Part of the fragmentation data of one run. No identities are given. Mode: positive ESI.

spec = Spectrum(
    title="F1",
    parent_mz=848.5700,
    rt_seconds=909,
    data={848.5682: 100, 184.0731: 1, 845.5778: 1}
)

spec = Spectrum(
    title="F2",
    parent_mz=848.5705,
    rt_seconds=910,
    data={848.5696: 100, 184.0731: 2, 845.5812: 1, 451.2810: 1, 369.2792: 1, 846.5850: 1}
)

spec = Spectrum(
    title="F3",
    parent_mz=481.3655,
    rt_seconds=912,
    data={481.3644: 100, 423.2870: 21, 401.3040: 16, 191.1795: 9, 479.3512: 7, 441.2979: 6, 85.0278: 6, 424.2906: 5}
)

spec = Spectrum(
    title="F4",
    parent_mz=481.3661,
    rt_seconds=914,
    data={481.3644: 100, 423.2850: 18, 401.3040: 12, 191.1789: 8, 479.3518: 8}
)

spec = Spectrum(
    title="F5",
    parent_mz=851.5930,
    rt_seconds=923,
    data={851.5927: 100, 848.5709: 49, 849.5753: 39, 561.3318: 15, 184.0727: 7, 426.3006: 7, 562.3364: 6, 424.2847: 5, 847.5972: 5, 191.1792: 4}
)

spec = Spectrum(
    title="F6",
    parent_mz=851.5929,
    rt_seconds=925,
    data={851.5927: 100, 848.5713: 43, 849.5748: 35, 561.3327: 14, 184.0729: 10, 426.2997: 7, 562.3370: 5, 847.5986: 4, 424.2848: 4, 408.2896: 3}
)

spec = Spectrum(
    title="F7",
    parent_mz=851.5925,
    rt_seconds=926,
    data={851.5925: 100, 848.5711: 50, 849.5739: 41, 184.0731: 16, 561.3320: 12, 847.5970: 6, 426.3010: 6, 424.2868: 4, 191.1790: 4, 562.3361: 4}
)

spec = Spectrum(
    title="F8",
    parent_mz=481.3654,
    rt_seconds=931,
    data={481.3658: 100, 479.3553: 2, 104.1073: 1}
)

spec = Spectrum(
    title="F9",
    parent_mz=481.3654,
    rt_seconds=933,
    data={481.3649: 100, 104.1068: 3}
)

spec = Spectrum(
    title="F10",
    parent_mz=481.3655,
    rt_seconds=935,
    data={481.3654: 100, 422.3052: 5, 216.1019: 3}
)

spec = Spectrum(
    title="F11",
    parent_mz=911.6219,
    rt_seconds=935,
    data={553.3135: 100, 433.2711: 35, 554.3168: 34, 493.2927: 32, 351.2681: 19, 494.2958: 10, 451.2820: 10, 434.2749: 9, 555.3201: 7, 352.2716: 4}
)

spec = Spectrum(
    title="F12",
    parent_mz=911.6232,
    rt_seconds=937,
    data={553.3130: 100, 433.2710: 34, 554.3165: 31, 493.2923: 29, 351.2682: 19, 451.2814: 13, 494.2957: 10, 434.2747: 9, 481.3644: 9, 481.2927: 8}
)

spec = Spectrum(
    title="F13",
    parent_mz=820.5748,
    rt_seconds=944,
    data={820.5743: 100, 184.0732: 40, 818.5596: 27, 423.2866: 8, 168.0785: 3, 185.0760: 3, 817.5887: 2}
)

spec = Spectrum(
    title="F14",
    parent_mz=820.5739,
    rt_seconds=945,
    data={820.5757: 100, 184.0733: 18, 423.2878: 16, 818.5620: 10, 418.3331: 4, 424.2913: 2, 341.2832: 1, 185.0763: 1, 817.5856: 1, 168.0782: 1}
)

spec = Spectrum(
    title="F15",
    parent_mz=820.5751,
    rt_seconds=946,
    data={820.5751: 100, 184.0733: 12, 423.2874: 11, 818.5602: 5, 418.3313: 2, 341.2832: 1, 185.0759: 1, 419.3341: 1, 424.2909: 1, 817.5894: 1}
)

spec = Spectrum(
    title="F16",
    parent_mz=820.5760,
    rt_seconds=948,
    data={820.5745: 100, 184.0729: 8, 423.2869: 5, 818.5609: 4, 418.3315: 1, 451.2812: 1, 185.0770: 1, 341.2835: 1}
)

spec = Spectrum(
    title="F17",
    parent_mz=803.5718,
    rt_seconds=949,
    data={184.0731: 100, 803.5720: 57, 451.2828: 7, 185.0764: 6, 341.2837: 5, 801.5519: 4}
)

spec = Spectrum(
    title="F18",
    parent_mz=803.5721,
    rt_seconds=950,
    data={184.0731: 100, 803.5720: 56, 801.5566: 7, 451.2819: 6, 185.0767: 5, 341.2844: 5}
)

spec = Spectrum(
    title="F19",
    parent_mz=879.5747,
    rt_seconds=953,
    data={451.2822: 100, 452.2858: 29, 876.6022: 13, 877.6028: 12, 184.0732: 9, 879.5799: 8, 453.2894: 5}
)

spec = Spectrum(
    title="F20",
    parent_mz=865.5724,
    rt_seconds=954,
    data={865.5728: 100, 847.5628: 84, 848.5649: 49, 849.5676: 13, 184.0725: 9, 863.5624: 8, 641.3575: 6, 191.1793: 5, 642.3610: 4}
)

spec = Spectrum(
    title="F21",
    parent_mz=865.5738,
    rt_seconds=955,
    data={865.5727: 100, 847.5622: 76, 848.5656: 45, 849.5699: 14, 184.0732: 10, 863.5748: 8, 641.3599: 6, 642.3634: 4, 862.5815: 4, 191.1798: 3}
)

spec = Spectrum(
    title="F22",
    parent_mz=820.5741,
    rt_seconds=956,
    data={820.5732: 100, 818.5584: 82, 184.0728: 39, 185.0769: 3, 168.0782: 2}
)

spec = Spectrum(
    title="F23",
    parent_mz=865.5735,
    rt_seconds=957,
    data={865.5718: 100, 847.5612: 74, 848.5641: 45, 184.0726: 14, 849.5690: 11, 863.5781: 11, 641.3601: 7, 862.5865: 5, 438.3003: 5, 191.1793: 5}
)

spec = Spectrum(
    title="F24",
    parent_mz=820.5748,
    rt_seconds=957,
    data={820.5730: 100, 818.5592: 73, 184.0730: 47, 168.0780: 3}
)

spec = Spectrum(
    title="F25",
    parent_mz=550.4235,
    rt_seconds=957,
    data={550.4218: 100, 378.4096: 4}
)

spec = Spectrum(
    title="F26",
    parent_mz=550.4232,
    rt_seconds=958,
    data={550.4228: 100, 378.4085: 6, 156.0416: 4, 548.3707: 2, 76.0761: 2, 212.0690: 2}
)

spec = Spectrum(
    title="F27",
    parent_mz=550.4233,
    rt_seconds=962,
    data={550.4226: 100, 378.4102: 5, 156.0422: 3, 212.0680: 3, 379.4129: 2, 76.0761: 1}
)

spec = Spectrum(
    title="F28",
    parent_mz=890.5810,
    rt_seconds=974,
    data={890.5790: 100, 184.0729: 4, 587.3487: 2, 603.3433: 2, 543.3205: 2, 426.3008: 2, 833.5817: 2}
)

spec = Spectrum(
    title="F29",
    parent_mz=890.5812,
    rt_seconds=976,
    data={890.5822: 100, 184.0740: 2, 831.5688: 2, 587.3484: 1, 626.3727: 1, 832.5721: 1, 426.3004: 1, 833.5791: 1}
)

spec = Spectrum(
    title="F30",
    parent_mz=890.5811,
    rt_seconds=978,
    data={890.5822: 100, 184.0737: 3, 408.2913: 2, 426.2993: 2, 587.3501: 1, 831.5678: 1, 833.5782: 1}
)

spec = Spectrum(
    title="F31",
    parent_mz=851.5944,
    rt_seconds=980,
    data={426.3004: 100, 851.5933: 26, 427.3033: 25, 184.0733: 25, 408.2899: 15, 191.1792: 8, 848.6012: 6, 428.3069: 4, 847.5970: 4, 166.0863: 4}
)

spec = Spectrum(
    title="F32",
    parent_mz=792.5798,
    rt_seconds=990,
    data={792.5786: 100, 790.5636: 47, 184.0728: 41, 789.5516: 4, 168.0781: 3, 185.0769: 2}
)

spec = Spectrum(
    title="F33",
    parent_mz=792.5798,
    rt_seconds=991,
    data={792.5797: 100, 790.5645: 75, 184.0734: 61, 789.5526: 14, 788.5491: 8, 168.0779: 6, 185.0769: 3}
)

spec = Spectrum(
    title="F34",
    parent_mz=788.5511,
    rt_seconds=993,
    data={184.0730: 100, 788.5491: 61, 786.6000: 10, 185.0766: 6, 785.5251: 6, 785.5942: 3, 786.5292: 3}
)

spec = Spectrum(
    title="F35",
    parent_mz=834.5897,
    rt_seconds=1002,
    data={184.0732: 100, 834.5926: 33, 369.3364: 11, 185.0763: 9, 787.5433: 7, 831.6623: 7, 805.5520: 5, 819.5704: 5, 581.3375: 5, 830.6635: 5}
)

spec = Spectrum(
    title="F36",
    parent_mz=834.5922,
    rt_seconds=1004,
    data={184.0730: 100, 834.5918: 19, 369.3365: 11, 185.0766: 6, 831.6639: 5, 830.6649: 5, 787.5417: 3}
)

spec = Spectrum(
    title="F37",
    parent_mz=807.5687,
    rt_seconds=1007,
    data={184.0733: 100, 807.5681: 25, 804.5792: 9, 805.5795: 8, 789.5596: 8, 531.3220: 7, 185.0758: 6, 790.5618: 5, 124.9989: 3, 191.1793: 3}
)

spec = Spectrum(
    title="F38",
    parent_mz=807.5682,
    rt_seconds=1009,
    data={184.0733: 100, 807.5687: 13, 804.5794: 6, 805.5760: 6, 185.0763: 5, 789.5563: 4, 531.3222: 3, 124.9996: 3, 790.5637: 3, 532.3267: 2}
)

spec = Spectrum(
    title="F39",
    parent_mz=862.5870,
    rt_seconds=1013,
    data={862.5867: 100, 184.0738: 14, 860.5716: 14, 845.5490: 10, 846.5508: 6}
)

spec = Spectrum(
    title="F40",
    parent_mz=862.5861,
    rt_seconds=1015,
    data={862.5850: 100, 184.0730: 19, 860.5701: 18, 845.5470: 14, 846.5478: 9, 440.3143: 2, 847.5584: 2}
)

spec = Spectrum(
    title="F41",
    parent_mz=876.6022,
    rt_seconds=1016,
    data={876.6005: 100, 184.0729: 41, 104.1069: 7, 872.6026: 6, 873.6055: 5}
)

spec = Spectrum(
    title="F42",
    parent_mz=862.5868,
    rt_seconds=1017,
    data={862.5839: 100, 184.0728: 36, 860.5684: 23, 845.5454: 14, 846.5490: 8, 440.3176: 4, 847.5548: 4}
)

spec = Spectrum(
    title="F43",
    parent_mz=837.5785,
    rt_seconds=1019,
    data={184.0733: 100, 837.5784: 43, 369.3364: 17, 787.5383: 17, 834.5936: 11, 835.5942: 10, 805.5507: 10, 788.5427: 9, 531.3203: 8, 168.0784: 7}
)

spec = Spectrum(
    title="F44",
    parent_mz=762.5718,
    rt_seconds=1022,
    data={184.0732: 100, 762.5706: 47, 760.5833: 14, 185.0767: 6, 86.0965: 3, 125.0001: 3}
)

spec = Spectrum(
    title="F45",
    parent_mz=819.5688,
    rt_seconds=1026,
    data={184.0729: 100, 819.5662: 65, 185.0763: 8, 816.6407: 5, 543.3214: 4, 86.0964: 4, 817.6495: 4, 191.1794: 3, 146.9807: 3, 801.5583: 3}
)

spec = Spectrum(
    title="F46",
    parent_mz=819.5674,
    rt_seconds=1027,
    data={184.0731: 100, 819.5672: 45, 185.0772: 6, 543.3232: 5, 86.0967: 4, 191.1796: 4, 816.6398: 3, 124.9994: 3, 168.0781: 3, 146.9821: 2}
)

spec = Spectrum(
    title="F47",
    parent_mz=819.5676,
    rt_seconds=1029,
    data={184.0733: 100, 819.5678: 19, 185.0762: 7, 816.6432: 5, 146.9818: 4, 168.0778: 4, 817.6490: 3}
)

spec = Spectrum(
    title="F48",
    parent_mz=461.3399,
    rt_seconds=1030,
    data={461.3386: 100, 109.1013: 2}
)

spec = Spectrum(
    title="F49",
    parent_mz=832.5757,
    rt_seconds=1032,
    data={184.0732: 100, 832.5750: 36, 185.0760: 7, 830.6633: 6, 830.5563: 6, 829.5521: 5, 369.3355: 3, 124.9995: 3, 86.0966: 3, 828.5533: 2}
)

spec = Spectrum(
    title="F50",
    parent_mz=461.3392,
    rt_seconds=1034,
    data={461.3388: 100}
)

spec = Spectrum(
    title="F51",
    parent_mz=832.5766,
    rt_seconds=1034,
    data={184.0730: 100, 832.5746: 89, 185.0759: 7, 830.6629: 6, 829.6163: 4, 830.5586: 4, 828.6115: 4, 124.9999: 3, 829.5524: 3, 830.6120: 2}
)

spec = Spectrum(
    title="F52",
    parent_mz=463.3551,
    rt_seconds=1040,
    data={463.3535: 100, 461.3376: 2}
)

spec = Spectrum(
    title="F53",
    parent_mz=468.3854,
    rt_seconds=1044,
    data={468.3834: 100, 466.3690: 14, 465.3654: 7, 191.1807: 5}
)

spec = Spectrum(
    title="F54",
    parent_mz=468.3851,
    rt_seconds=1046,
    data={468.3829: 100, 465.3696: 45, 466.3720: 33, 180.1393: 4, 166.0858: 4}
)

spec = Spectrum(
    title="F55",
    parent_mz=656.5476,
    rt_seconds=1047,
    data={656.5451: 100, 446.3450: 5, 137.1319: 5}
)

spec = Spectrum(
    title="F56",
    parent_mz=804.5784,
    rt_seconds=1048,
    data={184.0731: 100, 804.5790: 83, 185.0763: 5, 802.6272: 5, 800.6129: 4, 801.6168: 4, 125.0004: 3, 104.1064: 3}
)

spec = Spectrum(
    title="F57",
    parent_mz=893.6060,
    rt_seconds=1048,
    data={468.3104: 100, 408.2894: 32, 469.3138: 28, 893.6025: 22, 166.0860: 9, 184.0729: 9, 409.2923: 9, 152.0706: 8, 191.1795: 6, 164.0707: 5}
)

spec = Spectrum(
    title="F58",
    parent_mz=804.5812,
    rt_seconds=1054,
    data={804.5803: 100, 184.0732: 27, 104.1069: 8, 801.6080: 6, 800.6064: 5, 426.3000: 4, 802.6130: 3, 132.1019: 3, 185.0774: 1, 801.5240: 1}
)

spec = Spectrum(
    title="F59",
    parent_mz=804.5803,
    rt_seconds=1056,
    data={804.5800: 100, 184.0732: 63, 104.1069: 21, 801.6075: 15, 800.6041: 13, 132.1018: 8, 802.6129: 6, 185.0761: 4, 426.2993: 4, 86.0964: 3}
)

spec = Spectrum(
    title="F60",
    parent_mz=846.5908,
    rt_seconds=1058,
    data={184.0733: 100, 846.5905: 65, 844.5748: 8, 185.0761: 7, 843.6330: 5, 842.6495: 3}
)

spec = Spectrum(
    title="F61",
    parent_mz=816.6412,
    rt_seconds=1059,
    data={184.0732: 100, 816.6394: 14, 104.1071: 12, 185.0759: 6, 132.1018: 4, 814.6285: 4, 124.9996: 3, 146.9818: 3}
)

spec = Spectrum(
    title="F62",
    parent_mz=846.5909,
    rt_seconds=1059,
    data={184.0738: 100, 846.5922: 77, 844.5772: 16, 185.0768: 6, 843.6346: 4, 124.9999: 4, 842.6337: 4, 86.0969: 3, 104.1068: 2}
)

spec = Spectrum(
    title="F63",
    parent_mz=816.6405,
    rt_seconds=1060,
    data={184.0735: 100, 816.6403: 15, 104.1071: 14, 185.0767: 7, 814.6325: 4, 132.1018: 4, 86.0962: 4, 146.9821: 3, 125.0001: 3, 798.6047: 2}
)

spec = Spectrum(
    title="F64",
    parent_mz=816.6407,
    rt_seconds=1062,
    data={184.0736: 100, 816.6400: 16, 104.1073: 15, 185.0769: 6, 814.6313: 5, 132.1017: 4, 124.9999: 3, 146.9822: 3, 86.0967: 2}
)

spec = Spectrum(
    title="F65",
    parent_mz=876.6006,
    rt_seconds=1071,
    data={184.0729: 100, 876.5989: 45, 874.5845: 24, 185.0762: 8, 873.6534: 8, 872.6501: 6, 859.5609: 4}
)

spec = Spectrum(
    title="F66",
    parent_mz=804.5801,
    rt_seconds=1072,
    data={184.0729: 100, 804.5790: 60, 802.6201: 16, 802.5625: 14, 104.1069: 11, 787.5401: 6, 132.1019: 5, 185.0760: 5, 788.5425: 4, 86.0962: 4}
)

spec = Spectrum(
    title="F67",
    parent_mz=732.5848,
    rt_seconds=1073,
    data={184.0728: 100, 732.5817: 35, 494.3473: 13, 236.1484: 9, 185.0763: 6, 474.3791: 6, 495.3499: 4, 168.0782: 3, 86.0963: 3, 125.0000: 3}
)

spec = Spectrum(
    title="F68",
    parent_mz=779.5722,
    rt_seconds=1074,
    data={184.0730: 100, 779.5715: 16, 776.6078: 14, 104.1070: 11, 777.6115: 9, 185.0761: 9, 729.5346: 5, 747.5463: 4, 523.3320: 4, 761.5602: 4}
)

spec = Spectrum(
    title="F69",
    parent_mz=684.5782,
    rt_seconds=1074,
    data={684.5765: 100, 162.0191: 5}
)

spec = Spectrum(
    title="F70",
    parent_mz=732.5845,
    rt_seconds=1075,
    data={184.0727: 100, 732.5814: 25, 494.3467: 9, 236.1487: 6, 185.0757: 5, 474.3782: 5, 86.0965: 3, 730.5376: 3, 168.0786: 3, 495.3494: 2}
)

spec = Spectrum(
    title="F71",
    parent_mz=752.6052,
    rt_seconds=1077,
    data={184.0730: 100, 752.6042: 24, 104.1071: 17, 185.0767: 9, 749.5880: 8, 132.1019: 7, 748.5870: 6, 750.5969: 4, 86.0958: 4, 124.9998: 4}
)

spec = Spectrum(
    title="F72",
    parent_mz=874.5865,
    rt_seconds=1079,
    data={874.5853: 100, 184.0733: 84, 859.5622: 80, 860.5657: 49, 861.5680: 15, 872.6545: 8, 185.0761: 5, 862.5721: 3}
)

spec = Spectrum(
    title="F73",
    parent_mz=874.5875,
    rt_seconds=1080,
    data={859.5635: 100, 874.5862: 91, 860.5671: 60, 184.0733: 55, 861.5708: 17, 872.6530: 5, 185.0768: 3, 862.5732: 3}
)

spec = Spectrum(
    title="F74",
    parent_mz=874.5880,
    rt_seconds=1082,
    data={874.5880: 100, 184.0737: 95, 859.5649: 90, 860.5682: 53, 861.5712: 17, 872.6568: 6, 185.0766: 6, 862.5731: 3}
)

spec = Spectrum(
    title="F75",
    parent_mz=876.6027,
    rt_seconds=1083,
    data={876.6013: 100, 184.0733: 23, 874.5861: 14, 859.5624: 11, 860.5675: 7, 861.5689: 2, 185.0765: 2, 872.6511: 1, 873.6527: 1}
)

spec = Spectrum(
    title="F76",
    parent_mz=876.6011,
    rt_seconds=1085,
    data={876.6014: 100, 184.0732: 71, 874.5856: 35, 859.5630: 17, 860.5663: 9, 185.0770: 5, 873.6555: 5, 872.6534: 5}
)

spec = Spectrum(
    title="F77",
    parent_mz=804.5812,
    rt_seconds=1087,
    data={184.0735: 100, 804.5820: 85, 802.5648: 14, 104.1075: 12, 802.6219: 11, 185.0766: 6, 132.1023: 5, 801.6257: 4}
)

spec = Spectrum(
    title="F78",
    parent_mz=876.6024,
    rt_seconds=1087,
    data={184.0736: 100, 876.6018: 69, 874.5857: 64, 859.5631: 19, 860.5687: 10, 448.2819: 8, 873.6552: 6, 872.6511: 6, 185.0772: 5}
)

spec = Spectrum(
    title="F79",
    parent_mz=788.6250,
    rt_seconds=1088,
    data={184.0733: 100, 104.1072: 11, 788.6285: 11, 786.6134: 9, 185.0766: 6, 132.1021: 4, 86.0967: 3, 124.9998: 2}
)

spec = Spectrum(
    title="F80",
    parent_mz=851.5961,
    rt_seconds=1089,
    data={426.3006: 100, 184.0734: 79, 851.5934: 64, 427.3042: 30, 408.2905: 19, 191.1795: 9, 848.6025: 7, 166.0866: 6, 220.0966: 6, 409.2931: 6}
)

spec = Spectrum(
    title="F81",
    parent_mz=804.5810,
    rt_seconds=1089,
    data={184.0735: 100, 804.5817: 46, 802.5646: 14, 104.1071: 11, 802.6284: 8, 185.0765: 7, 86.0965: 4}
)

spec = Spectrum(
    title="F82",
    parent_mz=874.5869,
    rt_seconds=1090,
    data={874.5856: 100, 184.0731: 37, 448.2828: 11, 859.5646: 6, 449.2856: 4, 860.5656: 3, 872.6493: 3, 872.5713: 3, 870.6955: 2, 185.0761: 2}
)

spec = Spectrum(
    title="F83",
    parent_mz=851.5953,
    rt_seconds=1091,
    data={426.3003: 100, 851.5931: 64, 184.0735: 59, 427.3044: 27, 408.2886: 18, 191.1790: 11, 849.6116: 8, 847.5973: 8, 848.6017: 6, 220.0961: 6}
)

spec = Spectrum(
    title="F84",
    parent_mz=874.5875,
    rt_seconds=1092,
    data={874.5862: 100, 184.0732: 60, 448.2829: 11, 872.5707: 6, 859.5629: 6, 872.6505: 4, 870.6919: 4, 185.0769: 3, 125.0003: 3}
)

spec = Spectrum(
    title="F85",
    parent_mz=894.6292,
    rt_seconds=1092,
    data={894.6270: 100, 184.0729: 7, 891.6160: 3, 890.6179: 3}
)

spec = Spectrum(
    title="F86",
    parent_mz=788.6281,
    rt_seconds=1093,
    data={184.0733: 100, 788.6318: 12, 104.1075: 11, 786.6064: 7, 185.0765: 6, 132.1016: 4, 86.0968: 3, 124.9997: 3}
)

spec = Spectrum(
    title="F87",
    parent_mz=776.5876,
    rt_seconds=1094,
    data={184.0732: 100, 776.5856: 57, 774.5732: 25, 185.0765: 7, 86.0965: 3, 124.9997: 3}
)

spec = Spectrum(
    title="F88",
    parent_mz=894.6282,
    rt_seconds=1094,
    data={894.6276: 100, 184.0738: 8}
)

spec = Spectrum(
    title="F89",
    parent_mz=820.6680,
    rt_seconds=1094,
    data={184.0732: 100, 820.6670: 76, 104.1069: 71, 818.5967: 23, 132.1021: 20, 817.6437: 6, 185.0767: 6}
)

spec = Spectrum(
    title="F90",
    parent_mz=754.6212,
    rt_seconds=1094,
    data={184.0732: 100, 754.6198: 33, 104.1071: 23, 132.1022: 8, 752.5580: 8, 185.0763: 5, 86.0964: 4, 168.0791: 3}
)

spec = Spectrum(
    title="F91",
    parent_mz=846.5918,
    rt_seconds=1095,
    data={846.5915: 100, 184.0733: 24}
)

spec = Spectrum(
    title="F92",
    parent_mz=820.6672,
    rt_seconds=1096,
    data={184.0732: 100, 820.6663: 63, 104.1070: 62, 132.1021: 22, 818.5982: 21, 185.0768: 7}
)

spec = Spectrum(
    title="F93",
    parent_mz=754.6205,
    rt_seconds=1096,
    data={184.0732: 100, 754.6192: 61, 104.1072: 32, 132.1014: 14, 752.5582: 6, 185.0774: 6, 124.9993: 3, 86.0971: 3}
)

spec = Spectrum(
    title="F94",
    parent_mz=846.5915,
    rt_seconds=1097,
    data={846.5919: 100, 184.0732: 28, 819.5701: 3, 820.5734: 2, 185.0769: 2}
)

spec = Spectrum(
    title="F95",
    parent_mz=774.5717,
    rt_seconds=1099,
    data={774.5704: 100, 184.0732: 59, 185.0765: 4, 772.5540: 2, 124.9995: 2, 86.0969: 2, 104.1074: 1}
)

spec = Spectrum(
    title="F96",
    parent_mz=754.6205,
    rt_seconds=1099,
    data={754.6202: 100, 104.1071: 72, 184.0732: 61, 132.1019: 23, 178.1077: 5, 752.5604: 4, 105.1106: 3, 86.0967: 3}
)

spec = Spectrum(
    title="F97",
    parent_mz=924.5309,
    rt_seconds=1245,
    data={625.2219: 100, 921.5303: 55, 626.2244: 41, 627.2216: 38, 922.5345: 36, 643.2324: 31, 593.1974: 15, 924.5333: 14, 644.2350: 13, 628.2229: 12}
)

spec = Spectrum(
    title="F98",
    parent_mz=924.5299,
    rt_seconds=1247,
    data={625.2220: 100, 921.5316: 56, 626.2253: 45, 922.5346: 43, 627.2209: 41, 643.2330: 31, 924.5342: 16, 593.1966: 15, 644.2334: 15, 628.2228: 13}
)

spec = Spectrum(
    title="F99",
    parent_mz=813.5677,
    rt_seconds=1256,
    data={535.2701: 100, 813.5692: 62, 184.0728: 48, 534.2635: 33, 536.2737: 33, 537.2781: 6, 810.6389: 4, 185.0762: 4}
)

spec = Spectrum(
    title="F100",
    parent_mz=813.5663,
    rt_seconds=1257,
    data={535.2702: 100, 813.5696: 67, 184.0730: 43, 536.2734: 33, 534.2637: 30, 537.2766: 6, 810.6389: 4}
)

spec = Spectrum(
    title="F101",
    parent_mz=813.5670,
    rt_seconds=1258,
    data={535.2704: 100, 813.5698: 55, 184.0732: 38, 536.2731: 35, 534.2629: 32, 537.2792: 5, 811.6426: 3}
)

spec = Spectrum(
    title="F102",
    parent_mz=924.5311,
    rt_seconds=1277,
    data={625.2224: 100, 921.5297: 62, 643.2327: 62, 922.5337: 41, 627.2209: 40, 626.2255: 39, 644.2347: 28, 645.2314: 27, 583.2115: 20, 642.2238: 16}
)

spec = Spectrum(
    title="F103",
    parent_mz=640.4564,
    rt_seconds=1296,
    data={162.0191: 100, 640.4583: 32, 140.0373: 8, 264.1262: 8, 286.1082: 5, 163.0217: 4, 304.1187: 4, 164.0160: 3, 638.4419: 3}
)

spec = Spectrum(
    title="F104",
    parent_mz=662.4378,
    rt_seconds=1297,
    data={308.0900: 100, 662.4409: 52, 162.0188: 40, 264.1262: 36, 140.0370: 35, 309.0930: 13, 265.1289: 6, 618.4771: 4, 310.0869: 4, 286.1090: 4}
)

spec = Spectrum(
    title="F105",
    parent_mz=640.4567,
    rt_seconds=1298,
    data={162.0190: 100, 640.4591: 30, 264.1258: 5, 286.1074: 5, 304.1191: 5, 140.0372: 5, 163.0223: 4, 164.0150: 3}
)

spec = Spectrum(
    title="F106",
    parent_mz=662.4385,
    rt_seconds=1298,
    data={308.0903: 100, 662.4412: 55, 162.0189: 25, 264.1265: 15, 140.0372: 13, 309.0937: 12, 310.0875: 6}
)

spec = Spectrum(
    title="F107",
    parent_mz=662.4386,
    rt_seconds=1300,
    data={308.0902: 100, 662.4408: 54, 162.0189: 19, 309.0936: 14, 140.0375: 6, 310.0862: 5, 264.1265: 4, 660.4269: 3}
)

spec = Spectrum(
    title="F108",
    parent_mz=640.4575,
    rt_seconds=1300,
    data={162.0189: 100, 640.4585: 44, 264.1262: 6, 164.0157: 6, 286.1082: 5, 304.1192: 4, 163.0227: 4, 140.0362: 3}
)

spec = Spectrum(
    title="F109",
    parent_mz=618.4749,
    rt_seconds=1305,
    data={264.1261: 100, 140.0370: 70, 265.1286: 13}
)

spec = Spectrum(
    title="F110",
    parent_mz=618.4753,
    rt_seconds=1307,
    data={264.1255: 100, 140.0368: 80, 265.1288: 10, 266.1237: 4, 141.0397: 2}
)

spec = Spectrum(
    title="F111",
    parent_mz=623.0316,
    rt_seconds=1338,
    data={623.0330: 100, 540.0049: 99, 477.9917: 37, 455.9901: 30, 558.0168: 29}
)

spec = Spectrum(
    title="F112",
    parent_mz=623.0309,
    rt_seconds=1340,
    data={623.0322: 100, 540.0062: 76, 558.0167: 38, 477.9885: 32, 393.9700: 30, 413.9774: 29, 455.9883: 25, 475.9929: 24}
)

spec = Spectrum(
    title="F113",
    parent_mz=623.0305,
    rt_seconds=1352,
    data={623.0316: 100, 540.0073: 86, 477.9893: 40, 393.9704: 39, 475.9946: 28, 413.9758: 26, 558.0176: 24, 415.9718: 21}
)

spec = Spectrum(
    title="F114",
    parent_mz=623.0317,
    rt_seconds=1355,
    data={623.0332: 100, 540.0070: 83, 477.9891: 36, 393.9710: 34, 475.9939: 32, 558.0172: 30, 415.9702: 27}
)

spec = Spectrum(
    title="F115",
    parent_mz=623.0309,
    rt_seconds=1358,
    data={623.0325: 100, 540.0082: 76, 477.9899: 44, 558.0156: 36, 475.9931: 31, 413.9749: 28, 331.9531: 26, 393.9693: 25, 455.9892: 24}
)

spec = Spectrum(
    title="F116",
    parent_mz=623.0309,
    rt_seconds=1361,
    data={623.0325: 100, 540.0079: 76, 393.9682: 35, 558.0146: 35, 477.9906: 34, 415.9721: 25, 475.9937: 23}
)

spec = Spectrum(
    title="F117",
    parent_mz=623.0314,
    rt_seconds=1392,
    data={623.0310: 100, 540.0060: 87, 477.9866: 47, 475.9923: 38, 558.0171: 34, 393.9703: 33, 455.9877: 26}
)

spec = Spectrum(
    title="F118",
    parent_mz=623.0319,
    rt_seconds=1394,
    data={623.0319: 100, 540.0066: 66, 393.9708: 40, 475.9934: 27, 477.9876: 27}
)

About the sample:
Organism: Hyrtios (sponge)
Study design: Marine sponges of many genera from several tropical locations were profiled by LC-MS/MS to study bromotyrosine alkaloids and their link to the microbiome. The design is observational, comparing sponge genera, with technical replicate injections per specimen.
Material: frozen sponge tissue
Extract: dichloromethane-methanol (1:1)
Method: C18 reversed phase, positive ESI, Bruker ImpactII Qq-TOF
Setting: Solomon Islands
Study: Mass spec data for marine sponges of disparate phylogeny
